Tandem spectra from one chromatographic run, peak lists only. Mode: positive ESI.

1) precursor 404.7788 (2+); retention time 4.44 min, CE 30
#mz	RA (%)
81.0700	14
95.0857	11
179.1432	12
203.1540	6
247.2061	7
261.2216	18
331.2635	16
334.2689	100
334.7704	28
349.2744	30

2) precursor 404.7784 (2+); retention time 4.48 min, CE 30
#mz	RA (%)
81.0701	12
95.0859	11
179.1435	8
247.2052	6
261.2216	18
331.2639	14
333.7620	6
334.2687	100
334.7708	25
349.2745	27

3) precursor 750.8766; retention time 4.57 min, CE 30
#mz	RA (%)
170.1354	65
219.1658	100
280.8089	79
282.2083	75

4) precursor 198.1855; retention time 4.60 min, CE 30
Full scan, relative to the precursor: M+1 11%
#mz	RA (%)
83.0857	1
97.1013	1
198.1856	100

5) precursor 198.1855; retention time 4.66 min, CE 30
#mz	RA (%)
83.0855	1
198.1857	100

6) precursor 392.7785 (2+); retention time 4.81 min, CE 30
#mz	RA (%)
71.0857	11
149.0236	24
150.0270	13
247.2058	7
261.2217	16
322.2688	100
322.7709	22
331.2637	15
349.2748	29
405.3000	20

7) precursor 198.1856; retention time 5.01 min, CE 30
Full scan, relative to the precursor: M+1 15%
#mz	RA (%)
83.0856	1
198.1857	100

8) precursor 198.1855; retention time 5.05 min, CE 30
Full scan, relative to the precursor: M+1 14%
#mz	RA (%)
83.0856	1
97.1014	1
198.1856	100

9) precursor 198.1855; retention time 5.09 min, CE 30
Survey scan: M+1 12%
#mz	RA (%)
83.0857	1
97.1014	1
198.1856	100

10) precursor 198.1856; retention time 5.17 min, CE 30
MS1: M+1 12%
#mz	RA (%)
83.0857	1
97.1014	1
198.1857	100

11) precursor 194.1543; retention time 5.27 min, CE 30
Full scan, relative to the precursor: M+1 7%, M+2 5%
#mz	RA (%)
98.0603	2
104.0709	4
129.0734	2
135.0444	3
194.1543	100

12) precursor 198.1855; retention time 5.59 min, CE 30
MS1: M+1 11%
#mz	RA (%)
83.0856	1
198.1856	100

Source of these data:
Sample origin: Arabidopsis thaliana
MS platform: Thermo Q Exactive HF hybrid Orbitrap
Method: lipidomics, CSH C18, positive mode
Material: plant tissue
Data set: Arabidopsis Nit1 knockout metabolomics
